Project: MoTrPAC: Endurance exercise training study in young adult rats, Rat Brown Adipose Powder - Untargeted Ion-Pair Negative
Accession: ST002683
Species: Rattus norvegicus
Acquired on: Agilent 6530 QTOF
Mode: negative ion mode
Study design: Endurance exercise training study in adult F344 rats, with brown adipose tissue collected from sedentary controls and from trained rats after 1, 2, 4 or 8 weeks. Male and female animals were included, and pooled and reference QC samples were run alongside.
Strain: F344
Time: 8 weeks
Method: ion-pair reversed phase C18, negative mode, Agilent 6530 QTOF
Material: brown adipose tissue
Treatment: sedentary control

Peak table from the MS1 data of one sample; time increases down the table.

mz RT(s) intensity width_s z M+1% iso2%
1180.455 67 3.2e3 6 1 89 -
422.996 67 2.5e3 7 - - -
116.929 71 6.7e3 4 - - -
981.020 71 3.4e3 9 - - -
1107.644 72 5.9e3 6 - - -
325.126 73 6.2e3 4 - - -
268.104 73 3.8e3 3 - - -
286.979 74 4.3e3 4 - - -
127.052 74 2.2e3 6 - - -
633.135 75 9.8e3 5 - - -
763.227 75 9.6e3 4 - - -
971.209 75 5.7e3 4 - - -
339.063 75 5.1e3 7 - - -
1096.223 75 4.8e3 4 - - -
846.192 75 4.4e3 5 - - -
1021.090 75 2.7e3 4 - - -
716.104 75 2.5e3 4 - - -
1188.634 76 8.5e3 4 - - -
1124.625 76 8.4e3 4 - - -
1190.663 76 8.0e3 6 - - -
1123.258 76 4.6e3 4 - - -
628.062 76 3.9e3 4 - - -
1010.177 76 2.9e3 4 - - -
1193.699 77 5.0e3 3 - - -
394.103 77 4.9e3 4 - - -
998.240 77 4.5e3 4 - - -
299.104 77 4.0e3 5 - - -
503.046 77 3.7e3 5 - - -
81.954 77 3.0e3 6 - - -
376.034 77 2.9e3 6 - - -
872.214 78 8.5e3 4 1 36 -
1140.263 78 3.6e3 5 - - -
491.116 78 3.1e3 5 - - -
521.034 78 2.7e3 6 - - -
893.271 79 1.1e4 4 - - -
387.165 79 8.4e3 5 - - -
767.244 79 5.0e3 3 - - -
643.249 79 4.9e3 3 - - -
768.259 79 4.0e3 3 - - -
286.061 79 3.5e3 8 - - -
577.153 80 1.1e4 4 - - -
396.121 80 9.4e3 4 - - -
833.237 80 8.1e3 4 - - -
271.005 80 7.0e3 5 - - -
366.109 80 6.9e3 3 - - -
426.132 80 6.6e3 4 - - -
118.052 80 6.0e3 6 - - -
839.293 80 5.6e3 3 - - -
669.205 80 4.8e3 4 - - -
1045.011 80 4.6e3 7 - - -
310.126 80 4.2e3 6 - - -
277.060 80 4.0e3 4 - - -
267.104 80 3.7e3 4 - - -
773.300 80 2.7e3 3 - - -
166.030 80 2.6e3 4 - - -
605.198 80 2.2e3 7 - - -
327.125 81 1.0e4 4 - - -
655.255 81 8.5e3 4 - - -
334.083 81 6.6e3 6 - - -
478.113 81 6.0e3 3 - - -
189.089 81 3.3e3 5 - - -
345.099 81 2.9e3 5 - - -
157.038 81 2.7e3 4 - - -
114.057 82 6.6e3 4 - - -
119.036 82 3.0e3 4 - - -
98.008 83 8.3e3 4 - - -
59.015 83 7.5e3 13 - - -
173.094 83 7.3e3 4 - - -
536.163 83 4.6e3 4 - - -
169.009 83 4.0e3 4 - - -
139.986 83 3.1e3 6 - - -
168.044 84 9.4e3 15 - - -
735.231 84 4.4e3 4 - - -
310.028 84 4.1e3 4 - - -
333.121 84 3.4e3 5 - - -
425.146 84 3.2e3 4 - - -
782.261 84 2.4e3 5 - - -
693.185 85 9.8e3 4 - - -
314.028 85 9.4e3 14 - - -
173.010 85 8.0e3 11 - - -
307.074 85 5.9e3 6 - - -
834.203 85 5.2e3 3 - - -
349.092 85 5.1e3 8 - - -
448.094 85 4.6e3 6 - - -
359.158 85 4.6e3 4 - - -
506.144 85 4.4e3 5 - - -
243.079 85 4.2e3 6 - - -
121.089 85 3.9e3 7 - - -
876.250 85 3.8e3 4 - - -
112.988 85 3.6e3 11 - - -
929.202 85 3.5e3 4 1 33 -
856.185 85 3.3e3 4 - - -
103.041 85 3.3e3 5 - - -
474.140 85 3.0e3 5 - - -
214.182 85 2.9e3 9 - - -
265.027 85 2.5e3 5 - - -
532.100 85 2.3e3 4 - - -
352.020 85 2.3e3 5 - - -
432.091 85 2.2e3 11 - - -
245.078 85 2.1e3 4 - - -
